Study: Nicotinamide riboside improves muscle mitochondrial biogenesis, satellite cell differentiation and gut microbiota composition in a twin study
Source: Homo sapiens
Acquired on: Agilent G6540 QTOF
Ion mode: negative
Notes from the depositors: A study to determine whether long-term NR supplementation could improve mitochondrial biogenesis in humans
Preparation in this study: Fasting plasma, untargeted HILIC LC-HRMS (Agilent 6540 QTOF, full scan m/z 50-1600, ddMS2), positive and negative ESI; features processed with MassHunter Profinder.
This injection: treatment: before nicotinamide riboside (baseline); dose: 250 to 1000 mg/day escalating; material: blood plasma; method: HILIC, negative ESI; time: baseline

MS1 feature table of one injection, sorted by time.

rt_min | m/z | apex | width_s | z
1.04 | 520.994 | 1.2e3 | 16 | -
1.04 | 651.005 | 1.2e3 | 30 | -
1.04 | 293.176 | 1.1e3 | 2 | -
1.04 | 715.002 | 1.1e3 | 21 | -
1.04 | 683.005 | 1.1e3 | 18 | -
1.04 | 691.002 | 1.1e3 | 24 | -
1.04 | 697.002 | 1.1e3 | 29 | -
1.04 | 677.002 | 1.1e3 | 25 | -
1.04 | 360.993 | 1.1e3 | 7 | -
1.04 | 281.005 | 1.1e3 | 6 | -
1.04 | 638.999 | 1.1e3 | 19 | -
1.04 | 542.999 | 1.1e3 | 6 | -
1.04 | 758.999 | 1.1e3 | 8 | -
1.04 | 556.998 | 1.1e3 | 22 | -
1.04 | 478.997 | 1.1e3 | 22 | -
1.04 | 1033.989 | 1.0e3 | 17 | -
1.04 | 649.004 | 1.0e3 | 16 | -
1.04 | 749.005 | 1.0e3 | 18 | -
1.04 | 280.985 | 1.0e3 | 12 | -
1.04 | 747.004 | 1.0e3 | 17 | -
1.04 | 761.004 | 9.9e2 | 17 | -
1.04 | 204.992 | 9.9e2 | 5 | -
1.04 | 689.002 | 9.7e2 | 33 | -
1.04 | 212.995 | 9.6e2 | 11 | -
1.04 | 783.005 | 9.4e2 | 28 | -
1.04 | 209.003 | 9.4e2 | 14 | -
1.04 | 827.002 | 9.3e2 | 8 | -
1.04 | 915.004 | 9.1e2 | 12 | -
1.04 | 751.005 | 9.0e2 | 35 | -
1.04 | 94.995 | 8.7e2 | 5 | -
1.04 | 901.009 | 8.6e2 | 44 | -
1.04 | 833.014 | 8.2e2 | 7 | -
1.04 | 328.996 | 8.1e2 | 10 | -
1.05 | 330.997 | 1.3e3 | 5 | -
1.05 | 392.990 | 1.2e3 | 32 | -
1.05 | 448.307 | 1.2e3 | 4 | -
1.05 | 525.002 | 1.2e3 | 5 | -
1.05 | 724.997 | 1.2e3 | 6 | -
1.05 | 652.997 | 1.2e3 | 9 | -
1.05 | 442.997 | 1.1e3 | 37 | -
1.05 | 623.001 | 1.1e3 | 18 | -
1.05 | 665.005 | 1.1e3 | 12 | -
1.05 | 620.996 | 1.1e3 | 12 | -
1.05 | 661.004 | 1.1e3 | 26 | -
1.05 | 865.014 | 9.8e2 | 17 | -
1.05 | 811.003 | 9.7e2 | 18 | -
1.05 | 684.996 | 9.3e2 | 10 | -
1.05 | 695.005 | 9.3e2 | 10 | -
1.05 | 721.007 | 9.1e2 | 21 | -
1.05 | 727.005 | 9.1e2 | 6 | -
1.05 | 428.991 | 8.4e2 | 7 | -
1.05 | 310.994 | 8.3e2 | 28 | -
1.05 | 200.998 | 8.1e2 | 4 | -
1.06 | 855.005 | 1.0e3 | 26 | -
1.06 | 538.993 | 9.4e2 | 10 | -
1.06 | 292.990 | 9.1e2 | 14 | -
1.06 | 799.005 | 8.2e2 | 38 | -
1.06 | 737.005 | 8.1e2 | 21 | -
1.07 | 346.995 | 1.2e3 | 25 | -
1.07 | 647.004 | 1.1e3 | 17 | -
1.07 | 777.006 | 1.1e3 | 22 | -
1.07 | 242.990 | 1.1e3 | 7 | -
1.07 | 779.005 | 1.1e3 | 33 | -
1.07 | 887.006 | 9.5e2 | 35 | -
1.07 | 867.004 | 8.9e2 | 5 | -
1.07 | 829.007 | 8.6e2 | 13 | -
1.08 | 582.995 | 1.2e3 | 11 | -
1.08 | 795.003 | 1.1e3 | 24 | -
1.08 | 687.004 | 8.5e2 | 7 | -
1.09 | 597.001 | 9.1e2 | 16 | -
1.09 | 911.008 | 8.8e2 | 17 | -
1.09 | 527.004 | 8.8e2 | 4 | -
1.10 | 260.996 | 9.6e2 | 2 | -
1.11 | 733.000 | 8.4e2 | 7 | -
1.12 | 588.331 | 1.0e3 | 3 | -
1.12 | 703.004 | 9.9e2 | 20 | -
1.12 | 539.000 | 8.7e2 | 5 | -
1.13 | 589.000 | 1.2e3 | 24 | -
1.13 | 597.008 | 1.0e3 | 4 | -
1.13 | 819.006 | 8.1e2 | 37 | -
1.14 | 558.331 | 1.3e3 | 4 | -
1.14 | 363.002 | 9.8e2 | 7 | -
1.14 | 366.992 | 8.4e2 | 4 | -
1.15 | 636.350 | 1.3e3 | 4 | -
1.15 | 840.991 | 9.1e2 | 7 | -
1.16 | 494.990 | 1.0e3 | 7 | -
1.16 | 398.989 | 9.3e2 | 6 | -
1.16 | 579.008 | 8.9e2 | 4 | -
1.16 | 728.997 | 8.5e2 | 6 | -
1.17 | 423.004 | 1.2e3 | 4 | -
1.17 | 302.989 | 1.2e3 | 32 | -
1.17 | 538.988 | 1.1e3 | 7 | -
1.17 | 612.999 | 1.0e3 | 17 | -
1.17 | 291.007 | 1.0e3 | 2 | -
1.17 | 322.998 | 9.4e2 | 6 | -
1.17 | 633.004 | 9.3e2 | 7 | -
1.17 | 394.988 | 9.1e2 | 5 | -
1.18 | 450.998 | 1.2e3 | 23 | -
1.18 | 404.993 | 1.2e3 | 7 | -
1.18 | 653.004 | 1.1e3 | 11 | -
1.18 | 250.995 | 1.0e3 | 13 | -
1.18 | 256.989 | 9.6e2 | 9 | -
1.18 | 411.003 | 9.2e2 | 7 | -
1.18 | 691.001 | 9.0e2 | 5 | -
1.18 | 773.012 | 8.8e2 | 2 | -
1.18 | 726.996 | 8.6e2 | 19 | -
1.18 | 290.987 | 8.4e2 | 3 | -
1.18 | 733.005 | 8.1e2 | 21 | 1
1.18 | 278.989 | 8.1e2 | 9 | -
1.18 | 224.997 | 8.1e2 | 7 | -
1.18 | 355.018 | 8.0e2 | 4 | -
1.19 | 262.992 | 1.1e3 | 9 | -
1.19 | 739.002 | 1.1e3 | 24 | -
1.19 | 424.993 | 1.0e3 | 32 | -
1.19 | 495.000 | 1.0e3 | 20 | -
1.19 | 519.003 | 1.0e3 | 12 | -
1.19 | 496.993 | 8.9e2 | 5 | -
1.19 | 632.320 | 8.8e2 | 3 | -
1.19 | 246.982 | 8.5e2 | 7 | -
1.19 | 428.997 | 8.5e2 | 8 | -
1.19 | 756.999 | 8.5e2 | 26 | -
1.19 | 727.012 | 8.2e2 | 10 | -
1.20 | 498.999 | 1.2e3 | 5 | -
1.20 | 576.998 | 1.1e3 | 15 | -
1.20 | 464.999 | 1.1e3 | 17 | -
1.20 | 637.003 | 1.0e3 | 40 | -
1.20 | 651.002 | 1.0e3 | 6 | -
1.20 | 659.005 | 9.1e2 | 16 | -
1.20 | 330.988 | 9.0e2 | 8 | -
1.20 | 242.990 | 8.4e2 | 2 | -
1.21 | 464.994 | 9.4e2 | 5 | -
1.21 | 763.005 | 8.5e2 | 16 | -
1.21 | 645.003 | 8.4e2 | 8 | -
1.22 | 456.993 | 1.1e3 | 10 | -
1.22 | 578.995 | 1.1e3 | 9 | -
1.22 | 223.000 | 8.1e2 | 10 | -
1.23 | 430.998 | 1.3e3 | 20 | -
1.23 | 614.343 | 1.3e3 | 4 | -
1.23 | 441.000 | 1.3e3 | 4 | -
1.23 | 588.996 | 9.9e2 | 9 | 3
1.23 | 521.001 | 9.2e2 | 23 | -
1.24 | 1063.694 | 1.2e3 | 2 | -
1.24 | 711.003 | 9.2e2 | 31 | -
1.24 | 695.009 | 9.2e2 | 12 | -
1.25 | 699.007 | 9.0e2 | 5 | -
1.26 | 508.341 | 1.3e3 | 4 | -
1.26 | 571.002 | 1.1e3 | 13 | -
1.26 | 581.004 | 1.1e3 | 26 | -
1.26 | 687.005 | 1.1e3 | 11 | -
1.26 | 1111.692 | 1.0e3 | 3 | -
1.26 | 512.999 | 1.0e3 | 31 | -
1.27 | 582.999 | 1.2e3 | 23 | -
1.27 | 316.991 | 1.2e3 | 5 | -
1.27 | 777.009 | 9.4e2 | 23 | -
1.27 | 803.006 | 8.1e2 | 53 | -
1.28 | 344.991 | 1.2e3 | 6 | -
1.28 | 526.996 | 1.2e3 | 34 | -
1.28 | 280.988 | 1.0e3 | 16 | -
1.28 | 656.998 | 9.2e2 | 17 | 1
1.28 | 242.989 | 8.8e2 | 18 | -
1.29 | 436.993 | 1.1e3 | 12 | -
1.29 | 520.992 | 9.1e2 | 16 | -
1.29 | 384.997 | 9.0e2 | 8 | -
1.29 | 759.010 | 8.5e2 | 29 | -
1.29 | 396.999 | 8.0e2 | 2 | -
1.30 | 538.996 | 1.2e3 | 8 | -
1.30 | 449.001 | 1.1e3 | 15 | -
1.30 | 516.998 | 1.1e3 | 21 | -
1.30 | 372.998 | 1.1e3 | 18 | -
1.30 | 412.992 | 1.1e3 | 4 | -
1.30 | 492.996 | 1.1e3 | 70 | -
1.30 | 362.996 | 1.0e3 | 14 | -
1.30 | 690.997 | 9.2e2 | 4 | -
1.30 | 506.326 | 9.1e2 | 3 | -
1.31 | 629.007 | 9.1e2 | 10 | -
1.31 | 883.022 | 8.4e2 | 4 | -
1.32 | 504.310 | 1.1e3 | 2 | -
1.32 | 579.001 | 1.1e3 | 22 | -
1.32 | 518.995 | 1.1e3 | 9 | -
1.32 | 254.989 | 9.6e2 | 28 | -
1.32 | 284.997 | 9.5e2 | 6 | -
1.32 | 665.002 | 9.2e2 | 15 | -
1.32 | 462.993 | 8.6e2 | 7 | -
1.32 | 1063.690 | 8.2e2 | 4 | -
1.33 | 480.998 | 1.3e3 | 17 | -
1.33 | 745.006 | 1.0e3 | 29 | -
1.33 | 735.003 | 9.4e2 | 24 | -
1.34 | 505.003 | 1.3e3 | 27 | -
1.34 | 552.367 | 1.1e3 | 5 | -
1.34 | 647.003 | 1.0e3 | 21 | -
1.34 | 580.998 | 8.7e2 | 4 | -
1.34 | 316.987 | 8.6e2 | 4 | -
1.34 | 661.008 | 8.1e2 | 7 | -
1.35 | 432.997 | 1.2e3 | 13 | -
1.35 | 617.000 | 1.1e3 | 40 | -
1.35 | 542.997 | 1.0e3 | 21 | 3
1.35 | 404.995 | 1.0e3 | 8 | -
1.35 | 632.996 | 9.8e2 | 14 | -
1.35 | 825.006 | 8.1e2 | 33 | -
1.36 | 709.002 | 1.2e3 | 36 | -
1.36 | 386.990 | 1.2e3 | 27 | -
1.36 | 551.001 | 1.1e3 | 12 | -
1.36 | 360.996 | 1.1e3 | 25 | -
1.36 | 683.003 | 9.3e2 | 5 | -
1.36 | 841.010 | 8.3e2 | 18 | -
1.37 | 456.995 | 1.2e3 | 25 | -
1.37 | 422.997 | 1.2e3 | 18 | -
1.37 | 570.996 | 9.2e2 | 21 | -
1.37 | 212.995 | 8.5e2 | 4 | -
1.38 | 426.992 | 1.3e3 | 7 | -
1.38 | 256.988 | 9.7e2 | 46 | -
1.38 | 1033.649 | 8.7e2 | 2 | -
1.38 | 827.005 | 8.1e2 | 14 | -
1.38 | 222.998 | 8.1e2 | 6 | -
1.40 | 536.994 | 1.0e3 | 7 | -
1.40 | 687.001 | 8.7e2 | 10 | -
1.40 | 644.996 | 8.6e2 | 9 | -
1.40 | 737.005 | 8.3e2 | 17 | -
1.41 | 428.993 | 1.2e3 | 15 | -
1.41 | 192.992 | 1.1e3 | 4 | -
1.41 | 300.996 | 1.1e3 | 6 | -
1.41 | 773.004 | 8.2e2 | 36 | -
1.42 | 582.341 | 1.1e3 | 2 | -
1.42 | 281.000 | 9.7e2 | 7 | -
1.42 | 650.999 | 8.7e2 | 7 | -
1.42 | 286.991 | 8.7e2 | 6 | -
1.42 | 316.994 | 8.1e2 | 11 | -
1.43 | 416.999 | 1.3e3 | 23 | -
1.43 | 455.001 | 1.2e3 | 29 | -
1.43 | 320.997 | 1.2e3 | 15 | -
1.43 | 566.996 | 1.1e3 | 27 | -
1.43 | 643.002 | 9.7e2 | 13 | -
1.43 | 342.989 | 9.6e2 | 9 | -
1.43 | 673.001 | 9.3e2 | 26 | -
1.43 | 761.004 | 8.9e2 | 40 | -
1.43 | 786.994 | 8.6e2 | 3 | -
1.44 | 567.001 | 1.2e3 | 6 | -
1.44 | 532.999 | 1.1e3 | 40 | -
1.44 | 620.997 | 1.1e3 | 10 | -
1.44 | 446.996 | 1.0e3 | 16 | -
1.44 | 598.995 | 1.0e3 | 7 | -
1.44 | 629.000 | 1.0e3 | 33 | -
1.44 | 717.002 | 9.0e2 | 30 | -
1.44 | 611.002 | 8.6e2 | 19 | -
1.44 | 691.005 | 8.5e2 | 9 | -
1.44 | 831.004 | 8.4e2 | 12 | -
1.44 | 113.989 | 8.1e2 | 10 | -
1.44 | 729.007 | 8.1e2 | 27 | -
1.45 | 378.999 | 1.2e3 | 17 | -
1.45 | 487.000 | 1.1e3 | 35 | -
1.45 | 284.996 | 1.1e3 | 16 | -
1.45 | 380.997 | 1.0e3 | 21 | -
1.45 | 238.995 | 9.5e2 | 20 | -
1.45 | 953.008 | 9.3e2 | 15 | -
1.45 | 805.003 | 9.0e2 | 51 | -
1.45 | 925.018 | 8.8e2 | 6 | -
1.45 | 688.996 | 8.5e2 | 12 | -
1.45 | 187.041 | 8.3e2 | 5 | -
1.46 | 448.997 | 1.2e3 | 48 | -
1.46 | 437.001 | 1.2e3 | 11 | -
1.46 | 488.995 | 1.2e3 | 41 | -
1.46 | 619.003 | 1.1e3 | 107 | -
1.46 | 605.000 | 1.1e3 | 22 | -
1.46 | 496.998 | 1.1e3 | 18 | -
1.46 | 693.007 | 1.0e3 | 17 | -
1.46 | 649.004 | 9.9e2 | 28 | -
1.46 | 676.996 | 9.6e2 | 5 | -
1.46 | 634.993 | 9.4e2 | 20 | -
1.46 | 775.010 | 8.2e2 | 14 | -
1.47 | 334.996 | 1.1e3 | 16 | -
1.47 | 493.003 | 1.1e3 | 10 | -
1.47 | 470.997 | 1.1e3 | 29 | -
1.47 | 577.001 | 1.0e3 | 6 | -
1.47 | 404.993 | 1.0e3 | 10 | -
1.47 | 414.998 | 1.0e3 | 40 | -
1.47 | 364.993 | 9.9e2 | 6 | -
1.47 | 767.003 | 9.7e2 | 54 | -
1.47 | 727.003 | 9.6e2 | 26 | 1
1.47 | 702.995 | 9.0e2 | 23 | -
1.47 | 434.999 | 8.8e2 | 6 | -
1.47 | 392.994 | 8.0e2 | 9 | -
1.48 | 250.993 | 1.2e3 | 12 | -
1.48 | 384.994 | 1.2e3 | 20 | -
1.48 | 530.998 | 1.2e3 | 16 | -
1.48 | 498.999 | 1.1e3 | 50 | -
1.48 | 651.004 | 1.1e3 | 29 | -
1.48 | 468.991 | 1.1e3 | 5 | -
1.48 | 704.994 | 9.5e2 | 10 | -
1.48 | 709.009 | 9.5e2 | 19 | -
1.48 | 228.992 | 9.0e2 | 13 | -
1.48 | 783.012 | 8.4e2 | 12 | -
1.48 | 724.991 | 8.1e2 | 5 | -
1.49 | 548.218 | 1.1e3 | 2 | -
1.49 | 236.979 | 1.1e3 | 13 | -
1.49 | 719.007 | 1.1e3 | 24 | -
1.49 | 665.001 | 1.1e3 | 26 | -
1.49 | 366.996 | 1.1e3 | 38 | -
1.49 | 274.993 | 1.0e3 | 20 | -
1.49 | 262.993 | 9.9e2 | 10 | -
1.49 | 494.994 | 9.7e2 | 12 | -
1.49 | 660.999 | 9.4e2 | 24 | -
1.49 | 635.001 | 9.2e2 | 6 | -
1.49 | 721.003 | 9.2e2 | 15 | -
1.49 | 695.000 | 9.0e2 | 25 | -
1.49 | 779.005 | 8.8e2 | 32 | -
1.49 | 825.000 | 8.4e2 | 3 | -
1.49 | 807.002 | 8.0e2 | 22 | -
1.50 | 298.997 | 1.2e3 | 13 | -
1.50 | 606.997 | 1.1e3 | 37 | -
1.50 | 572.997 | 1.1e3 | 32 | -
1.50 | 352.996 | 9.2e2 | 8 | -
1.50 | 638.996 | 8.9e2 | 9 | -
1.50 | 911.006 | 8.5e2 | 31 | -
1.50 | 755.007 | 8.1e2 | 11 | -
1.51 | 679.001 | 1.1e3 | 71 | -
1.51 | 558.999 | 1.1e3 | 25 | -
1.51 | 518.998 | 1.0e3 | 6 | -
1.51 | 222.765 | 9.4e2 | 4 | -
1.51 | 689.003 | 9.1e2 | 18 | -
1.51 | 741.006 | 9.1e2 | 21 | -
1.51 | 633.005 | 8.6e2 | 11 | -
1.52 | 538.999 | 1.0e3 | 21 | -
1.52 | 747.004 | 1.0e3 | 31 | -
1.52 | 78.918 | 9.5e2 | 3 | -
1.52 | 330.998 | 8.9e2 | 7 | -
1.52 | 569.008 | 8.6e2 | 5 | -
1.52 | 794.995 | 8.1e2 | 7 | -
1.52 | 625.004 | 8.1e2 | 11 | -
1.53 | 382.997 | 1.3e3 | 42 | -
1.53 | 849.012 | 1.1e3 | 12 | -
1.53 | 474.996 | 1.0e3 | 11 | -
1.53 | 524.996 | 8.8e2 | 4 | -
1.53 | 575.001 | 8.2e2 | 13 | -
1.54 | 537.001 | 9.8e2 | 10 | -
1.54 | 336.988 | 9.6e2 | 3 | -
1.54 | 438.995 | 9.2e2 | 11 | -
1.54 | 705.001 | 9.1e2 | 27 | -
1.54 | 506.999 | 8.8e2 | 7 | -
1.54 | 663.003 | 8.6e2 | 23 | -
1.54 | 685.000 | 8.3e2 | 24 | -
1.54 | 828.995 | 8.3e2 | 11 | -
1.55 | 631.000 | 1.1e3 | 20 | -
1.55 | 733.008 | 8.2e2 | 9 | -
1.56 | 508.993 | 1.1e3 | 15 | -
1.56 | 476.990 | 1.0e3 | 17 | -
1.56 | 372.997 | 9.4e2 | 12 | -
1.57 | 380.996 | 1.1e3 | 18 | -
1.57 | 348.997 | 1.1e3 | 7 | -
1.57 | 373.003 | 1.1e3 | 6 | -
1.57 | 426.990 | 1.0e3 | 6 | -
1.57 | 274.996 | 9.2e2 | 10 | -
1.57 | 402.993 | 9.0e2 | 7 | -
1.57 | 496.994 | 8.5e2 | 6 | -
1.57 | 230.988 | 8.4e2 | 29 | -
1.58 | 194.103 | 1.1e3 | 2 | -
1.58 | 793.005 | 8.9e2 | 37 | -
1.59 | 568.994 | 9.6e2 | 5 | -
1.59 | 588.998 | 9.1e2 | 15 | -
1.59 | 861.005 | 9.0e2 | 29 | -
1.60 | 354.994 | 1.1e3 | 26 | -
1.60 | 668.999 | 9.9e2 | 21 | -
1.60 | 520.990 | 9.3e2 | 9 | -
1.60 | 481.002 | 8.1e2 | 4 | -
1.61 | 541.001 | 1.0e3 | 6 | -
1.61 | 410.994 | 8.5e2 | 5 | -
1.62 | 394.991 | 1.1e3 | 23 | -
1.62 | 392.985 | 1.0e3 | 7 | -
1.62 | 518.999 | 1.0e3 | 6 | -
1.62 | 600.992 | 9.6e2 | 6 | -
1.62 | 613.006 | 9.4e2 | 12 | -
1.63 | 500.997 | 1.2e3 | 22 | -
1.63 | 472.996 | 1.0e3 | 6 | -
1.63 | 621.000 | 9.2e2 | 17 | -
1.63 | 464.995 | 8.9e2 | 18 | -
1.63 | 521.000 | 8.4e2 | 9 | -
1.63 | 113.988 | 8.3e2 | 11 | -
1.63 | 769.001 | 8.2e2 | 24 | -
1.64 | 423.001 | 1.2e3 | 10 | -
1.64 | 434.994 | 1.0e3 | 6 | -
1.64 | 564.993 | 9.1e2 | 4 | -
1.64 | 642.998 | 9.1e2 | 22 | -
1.64 | 452.992 | 8.9e2 | 10 | -
1.64 | 460.991 | 8.7e2 | 5 | -
1.65 | 428.995 | 1.2e3 | 10 | -
1.65 | 346.995 | 9.3e2 | 9 | -
1.65 | 430.992 | 8.8e2 | 8 | -
1.65 | 497.002 | 8.2e2 | 6 | -
1.66 | 524.997 | 1.0e3 | 7 | -
1.66 | 542.999 | 9.9e2 | 15 | -
1.66 | 412.998 | 9.6e2 | 26 | -
1.66 | 494.997 | 8.8e2 | 21 | -
1.66 | 609.000 | 8.2e2 | 8 | -
1.67 | 268.985 | 1.2e3 | 4 | -
1.67 | 653.002 | 8.6e2 | 24 | -
1.67 | 274.993 | 8.5e2 | 4 | -
1.67 | 648.996 | 8.0e2 | 8 | -
1.68 | 436.991 | 1.1e3 | 6 | -
1.68 | 691.000 | 9.2e2 | 8 | -
1.68 | 338.998 | 8.8e2 | 7 | -
1.68 | 348.993 | 8.7e2 | 5 | -
